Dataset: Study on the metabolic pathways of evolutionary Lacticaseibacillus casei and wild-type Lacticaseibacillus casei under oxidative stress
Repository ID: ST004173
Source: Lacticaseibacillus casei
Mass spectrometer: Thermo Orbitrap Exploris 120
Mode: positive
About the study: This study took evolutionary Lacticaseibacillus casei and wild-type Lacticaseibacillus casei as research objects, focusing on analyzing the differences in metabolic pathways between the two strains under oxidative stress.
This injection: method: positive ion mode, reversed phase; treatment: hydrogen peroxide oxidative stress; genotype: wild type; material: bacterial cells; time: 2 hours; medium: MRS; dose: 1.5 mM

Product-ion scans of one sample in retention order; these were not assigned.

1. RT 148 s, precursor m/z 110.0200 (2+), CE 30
strong (>30%): 77.9987 87.0040 89.5067 113.9636
medium (5-30%): 68.9934 78.5003 98.5119 131.9741
weak (<5%): 82.9965 87.5053 88.0042 90.0082 99.5122

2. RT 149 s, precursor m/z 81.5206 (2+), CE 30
strong (>30%): 56.9647 58.5046 67.5099 70.0126 79.0178
medium (5-30%): 40.4941 42.0338 43.0500 49.4994 55.2708 61.0073 61.5100 66.0750 76.5150 79.0544 79.5195 88.0233

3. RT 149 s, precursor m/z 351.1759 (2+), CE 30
strong (>30%): 267.1338
medium (5-30%): 86.0599 86.0962 101.0709 120.0806 129.1022 143.1180 189.1230 221.1293 286.6557 297.1446 315.1551 475.2504
weak (<5%): 84.0810 110.0715 118.0867 129.0656 132.1022 140.0711 147.0759 165.1022 186.1239 204.0985 210.1120 226.9265 249.1220 263.6527 266.1298 267.1710 283.1759 333.1647 418.2062

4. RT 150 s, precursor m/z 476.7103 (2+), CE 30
strong (>30%): 157.1336 191.0660 487.2153
medium (5-30%): 129.1022 133.0602 145.0605 147.0768 173.0572 185.1292 201.4427 217.0814 226.1188 240.1350 241.1171 244.0934 258.1447 262.1039 263.1089 286.1408 287.1425 304.1514 327.1687 327.6293 355.1604 367.6264 390.1998 459.2197 488.2169 556.2726 557.2781 670.3185
weak (<5%): 198.1251 401.0166

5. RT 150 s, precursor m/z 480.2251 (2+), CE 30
strong (>30%): 101.0709 129.0660 129.1022 173.0560 299.1720 588.2997
medium (5-30%): 118.0864 127.0869 145.0611 155.0816 171.0756 186.1242 188.1032 195.0880 199.0711 216.0981 226.0821 244.0926 269.1243 270.1082 283.1024 294.6529 295.1532 300.1735 301.1149 326.1440 327.1300 396.1875 414.1989 418.2311 471.2190 475.2506 489.2291 570.2881 589.3074 659.3391

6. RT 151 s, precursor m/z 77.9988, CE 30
strong (>30%): 42.0735 60.3335 77.9992

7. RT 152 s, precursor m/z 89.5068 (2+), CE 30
strong (>30%): 77.9988 87.0040 113.9636
medium (5-30%): 42.0338 44.0495 68.9935 78.5005 82.9967 89.5068 131.9742
weak (<5%): 87.5048 98.5120 114.9654

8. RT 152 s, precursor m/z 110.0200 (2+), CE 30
strong (>30%): 77.9987 87.0040 89.5067 113.9636
medium (5-30%): 68.9934 78.5003 98.5120 131.9742
weak (<5%): 82.9966 87.5054 88.0042 90.0082 99.5121 110.0199

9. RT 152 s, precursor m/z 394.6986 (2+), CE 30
strong (>30%): 86.0600 86.0963 143.1178 309.6456 505.2362 618.2840
medium (5-30%): 129.1020 143.0819 171.0763 171.1134 245.1245 300.6400 310.1471 311.1611 448.2169 506.2384 619.2894
weak (<5%): 84.0442 102.0554 144.1214 166.0533 221.1288 233.1511 284.1339 361.1887 376.1946 397.1826 414.2112 454.2081 487.2224 489.2428 601.2658

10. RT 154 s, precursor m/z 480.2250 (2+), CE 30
strong (>30%): 101.0714 129.0663 129.1020 299.1718 588.2969
medium (5-30%): 112.3932 115.8939 127.0866 145.0601 147.9906 155.0814 171.0773 173.0562 185.1667 186.1244 190.0826 199.0710 204.7643 226.0811 244.0929 293.1901 294.6537 301.1137 326.1459 344.1555 414.1985 418.2285 471.2190 475.2550 570.2880 589.3046 603.7377 659.3239

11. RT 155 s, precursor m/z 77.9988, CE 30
strong (>30%): 77.9988

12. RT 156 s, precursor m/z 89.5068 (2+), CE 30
strong (>30%): 77.9988 87.0040 113.9636
medium (5-30%): 42.0338 44.0494 68.9934 78.5003 82.9965 89.5068 131.9741
weak (<5%): 87.5051 96.0096 98.5121

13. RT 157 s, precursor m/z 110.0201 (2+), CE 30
strong (>30%): 77.9987 87.0040 89.5067
medium (5-30%): 68.9934 87.5052 88.0042 98.5119 113.9636 131.9742
weak (<5%): 78.5002 90.0082 99.0134 99.5121 110.0200

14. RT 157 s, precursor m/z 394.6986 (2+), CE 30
strong (>30%): 86.0600 86.0965 143.1178 309.6457 505.2363 618.2842
medium (5-30%): 143.0817 171.0765 171.1131 245.1241 300.6413 310.1472 448.2149 489.2408 506.2390 601.2511 619.2872
weak (<5%): 87.0634 87.0996 102.0554 129.1027 144.1213 166.0535 222.1226 258.1090 280.1203 311.1595 361.1836 372.1910 397.1814 414.2108 449.2166 487.2252 488.2175 600.2742 618.4138

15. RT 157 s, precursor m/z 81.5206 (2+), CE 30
strong (>30%): 56.9648 58.5046 67.5098 70.0126 79.0179
medium (5-30%): 42.0339 49.4995 53.0387 57.2919 61.0075 63.5162 65.4874 67.7313 68.0206 79.0543 90.5257

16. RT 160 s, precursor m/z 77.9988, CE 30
strong (>30%): 43.1278 49.9950 69.0049 77.9989

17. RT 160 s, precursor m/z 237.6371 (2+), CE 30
strong (>30%): 72.0809 84.0809 86.0965 175.1193 255.1086 288.2028 290.1467 403.2301
medium (5-30%): 58.0682 69.0703 70.0652 71.5690 79.8557 90.6158 99.2712 129.1023 130.0649 132.0442 133.6621 136.0758 141.0656 145.0760 146.0603 147.1711 159.0764 174.0553 191.0828 192.1018 197.7467 227.1121 271.1755 272.1352 404.2377 465.0685

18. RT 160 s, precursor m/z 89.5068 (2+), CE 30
strong (>30%): 77.9988 87.0040 113.9637
medium (5-30%): 42.0338 44.0495 68.9934 78.5002 82.9966 89.5067 131.9744
weak (<5%): 87.5056 98.5119

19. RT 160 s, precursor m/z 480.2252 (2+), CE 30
strong (>30%): 101.0708 129.0660 129.1024 299.1702 588.2968
medium (5-30%): 114.9736 127.0872 141.1029 142.0870 155.0819 171.0764 172.1093 173.0558 186.1238 187.0710 190.0822 244.0921 294.6556 301.1136 318.1097 326.1463 329.1474 356.1947 396.1859 414.1996 415.1980 416.2082 418.2295 471.2204 475.2525 570.2869 589.3010

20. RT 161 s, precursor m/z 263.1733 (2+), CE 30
strong (>30%): 70.0652 86.0965 157.1335 244.1658 341.2194
medium (5-30%): 69.0698 72.0807 84.0811 86.0600 110.0712 120.0813 126.0552 129.1022 147.1128 156.0769 181.0964 226.1538 244.1367
weak (<5%): 68.5584 69.2966 74.0602 117.4842 127.0864 130.0868

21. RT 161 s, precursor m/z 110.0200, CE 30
strong (>30%): 77.9988 87.0040
medium (5-30%): 42.0338
weak (<5%): 68.9934 78.9989 88.0042 90.0083 96.0093

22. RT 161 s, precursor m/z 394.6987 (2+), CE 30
strong (>30%): 86.0600 86.0964 143.1179 309.6457 505.2364 618.2839
medium (5-30%): 120.0813 143.0812 171.0771 171.1132 245.1239 300.6407 310.1474 448.2154 506.2404 619.2859
weak (<5%): 87.0634 102.0556 129.1028 144.1214 227.1154 235.1087 280.1227 344.1560 372.1879 397.1833 414.2103 487.2241 489.2414 600.2722 601.2602

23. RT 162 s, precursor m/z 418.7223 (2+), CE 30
strong (>30%): 127.0865 155.0814 554.3049 611.3278 682.3624
medium (5-30%): 101.0708 102.0549 110.0716 128.0905 129.1029 130.0501 141.1022 148.0604 169.0976 175.1194 187.1080 198.1247 205.1180 208.1075 212.1032 215.1021 215.1398 226.1174 255.1449 283.1407 312.1660 329.1933 390.2127 401.2055 457.2512 555.3077 612.3232 683.3624
weak (<5%): 272.1710 277.6574 594.3053

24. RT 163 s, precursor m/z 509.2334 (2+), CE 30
strong (>30%): 586.2570 588.2731 675.3060 732.3278 733.3332
medium (5-30%): 127.0503 145.0606 147.0768 171.1134 173.0553 201.1230 240.1346 258.1455 260.0889 294.6405 310.1474 317.1097 327.1762 345.1891 357.6621 442.2032 443.2061 471.2325 475.2284 489.2377 529.2351 568.2412 571.2521 587.2587 589.2743 676.3093 714.3179 715.3210 732.4906
weak (<5%): 286.1395 432.2210

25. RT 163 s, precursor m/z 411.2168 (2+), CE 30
strong (>30%): 127.0866 155.0815 667.3522
medium (5-30%): 86.0603 244.1284 266.1135 497.2840 554.3038 650.3260 668.3553
weak (<5%): 86.0962 120.0809 128.0901 129.1023 136.0763 143.0815 171.0766 175.1181 212.1409 249.1448 255.1463 268.1326 309.1542 329.1932 334.1801 339.1693 382.7070 396.1895 400.2301 480.2522 555.3069

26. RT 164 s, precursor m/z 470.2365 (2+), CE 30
strong (>30%): 147.0764 625.3041 765.4030
medium (5-30%): 101.0711 126.0555 127.0867 129.0659 129.1021 138.0554 141.1024 155.0817 169.0970 171.0764 197.1035 213.1000 214.1301 226.1189 226.9385 244.1293 313.1567 315.1675 339.1673 347.6873 361.6840 383.2077 397.2012 427.2434 455.2333 485.2375 552.2837 597.3142 598.3073 626.3027 766.4001 793.3862 794.4092

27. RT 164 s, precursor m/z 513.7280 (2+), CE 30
strong (>30%): 171.0766 260.1242
medium (5-30%): 127.0868 129.1022 143.0812 147.0765 189.0868 226.1164 242.1131 244.1285 261.1275 267.1077 285.1558 339.1660 357.1394 431.1902 454.1945 467.2267 528.2416 639.2748 767.3291
weak (<5%): 110.0714 129.0657 155.0816 187.1086 268.1297 370.1743 382.1275 396.1925 402.9366 542.2165 592.1263 611.2855 698.2690 739.3316 946.9670

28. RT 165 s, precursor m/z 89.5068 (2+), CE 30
strong (>30%): 77.9988 87.0040 113.9636
medium (5-30%): 42.0339 44.0495 68.9935 82.9965 89.5070 98.5120 131.9740
weak (<5%): 78.5003 87.5053

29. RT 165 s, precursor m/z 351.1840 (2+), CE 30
strong (>30%): 86.0600 86.0964 143.1178 266.1297 267.1337 418.2043 531.2520
medium (5-30%): 84.0809 101.0709 129.0662 129.1021 143.0813 171.0766 171.1129 186.1235 189.0872 189.1236 215.1127 221.1289 232.1407 266.6313 286.6548 297.1449 300.1202 315.1568 361.1830 419.2090 475.2484 514.2232 532.2554
weak (<5%): 110.0710 140.0703 236.6053 237.6204 263.6524 287.1576

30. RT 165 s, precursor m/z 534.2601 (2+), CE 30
strong (>30%): 127.0866 129.1018 155.0816 186.1243 226.1186 785.3788
medium (5-30%): 141.1026 145.0609 169.0968 191.0662 198.1243 208.1081 212.1021 255.1462 269.2037 283.1409 313.1507 319.1615 352.1591 354.2145 376.1842 393.1935 411.2365 449.2133 467.2239 524.2481 544.2714 595.3173 601.2970 652.3408 674.3290 688.3273 786.3853 842.4013 843.3987 913.4370

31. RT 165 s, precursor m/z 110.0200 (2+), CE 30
strong (>30%): 77.9987 87.0040 89.5067 113.9636
medium (5-30%): 68.9934 98.5120 131.9742
weak (<5%): 78.5003 78.9989 82.9966 87.5054 88.0042 90.0082 90.5069 99.0132 99.5121 110.0200

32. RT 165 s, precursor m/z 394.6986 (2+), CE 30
strong (>30%): 86.0600 86.0964 143.1178 309.6455 505.2362 618.2848
medium (5-30%): 84.0808 120.0812 129.1023 143.0816 171.0770 171.1130 230.1504 245.1242 310.1473 311.1631 448.2140 489.2430 506.2377 619.2875
weak (<5%): 84.0446 87.0635 115.0864 136.0756 144.1214 166.0545 226.9315 245.6249 258.1098 280.1223 300.6389 344.1552 376.1909 600.2767 601.2539 618.4137

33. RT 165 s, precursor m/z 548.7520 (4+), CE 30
strong (>30%): 155.0813 628.3049
medium (5-30%): 171.0761 186.1237 299.1715 314.6555 396.2269 531.2550 535.7604 623.2871 623.6186 623.9537 629.3065 630.3112 679.2981 679.9750 680.3093 736.8144 813.4218 814.4252 884.4633 885.9011 1070.5298 1071.5244 1185.5518
weak (<5%): 268.1291 311.1819 315.1579 442.7339 511.2480 536.2613 593.2782 593.7788 756.3879 877.3932 886.4010

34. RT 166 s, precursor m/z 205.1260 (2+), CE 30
strong (>30%): 72.0808 84.0808
medium (5-30%): 55.0542 101.1072 120.0808 129.1022 136.0756 147.1126 263.1499 293.1492 310.1761
weak (<5%): 73.0840 75.0553 85.0840 86.0966 110.0712 165.0546 178.0607 182.0415 182.0818 235.1551

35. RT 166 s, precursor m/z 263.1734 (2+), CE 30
strong (>30%): 70.0652 86.0964 157.1335 244.1654 341.2183
medium (5-30%): 72.0807 84.0444 84.0807 87.0999 110.0715 120.0809 129.1023 147.1125 158.1366 171.1128 185.1281 226.1553 245.1691 342.2227
weak (<5%): 60.0442 74.0599 98.0600 101.1073 106.1106 126.0550 130.0507 130.0865 136.0761 150.8052 155.0819 167.1191 175.1177 195.1123 207.6217 235.1541 323.2076

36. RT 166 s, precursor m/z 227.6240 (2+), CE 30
strong (>30%): 86.0964 110.0713
medium (5-30%): 60.0444 69.0699 70.0652 75.0552 84.0445 85.0397 88.0394 100.1118 110.0237 116.0707 129.1023 132.1020 138.0662 141.1020 148.0793 156.0770 166.0612 166.0864 167.0930 178.0609 181.0956 195.0878 204.6214 209.0933 251.1508 263.1505 266.1243 294.1200 323.1460
weak (<5%): 113.1071 153.6001 173.1280 234.1239 264.1540

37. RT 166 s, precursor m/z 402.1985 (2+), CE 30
strong (>30%): 85.0285 249.1450 329.1930 400.2306 497.2833 641.3369
medium (5-30%): 86.0600 86.0964 97.0285 102.0547 110.0718 113.0710 117.0660 127.0392 127.0870 129.1024 141.0659 141.1024 145.0610 155.0822 159.0765 169.0610 175.1191 187.0712 226.1189 245.1110 246.1160 249.6470 255.1442 272.1715 277.6571 312.1675 316.6600 498.2871 554.3079 642.3416

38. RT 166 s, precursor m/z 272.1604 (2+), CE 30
strong (>30%): 70.0651 72.0808 86.0964 143.1178 169.1334
medium (5-30%): 60.0444 84.0807 110.0712 116.0705 127.0866 129.1022 147.1123 155.0818 157.0970 173.0920 175.1063 185.1644 187.0713 197.1284 203.1024 215.1388 226.1546 227.1155 244.1653 272.1612 301.1863 331.1974 372.2234
weak (<5%): 75.0553 130.0866 157.0606 171.1129 185.0925 201.1239 245.1695 251.1493

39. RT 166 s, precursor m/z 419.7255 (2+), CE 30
strong (>30%): 127.0866 155.0814 555.3072 612.3286 683.3655
medium (5-30%): 128.0905 141.1021 156.0853 169.0968 175.1189 198.1232 208.1080 226.1185 227.1209 255.1453 278.1568 283.1397 284.1438 312.1672 329.1928 330.1960 390.7137 458.2560 554.3044 595.2996 611.3262 613.3297 682.3622 684.3683
weak (<5%): 101.0711 187.0708 212.1032 401.7057 457.2503 556.3109 594.3030

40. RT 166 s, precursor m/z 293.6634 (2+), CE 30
strong (>30%): 70.0652 84.0808 129.1023
medium (5-30%): 72.0808 86.0965 118.0863 120.0808 147.0765 186.1233 191.1176 215.1380 297.1557 343.1599 372.1880
weak (<5%): 84.0444 86.0600 101.1075 102.0551 110.0714 115.0862 127.0866 147.1129 155.0820 187.0705 189.0869 219.1126 221.1268 235.1238 240.1340 266.1145 270.6602 277.1552 314.1349 315.1666 354.1782 373.1898
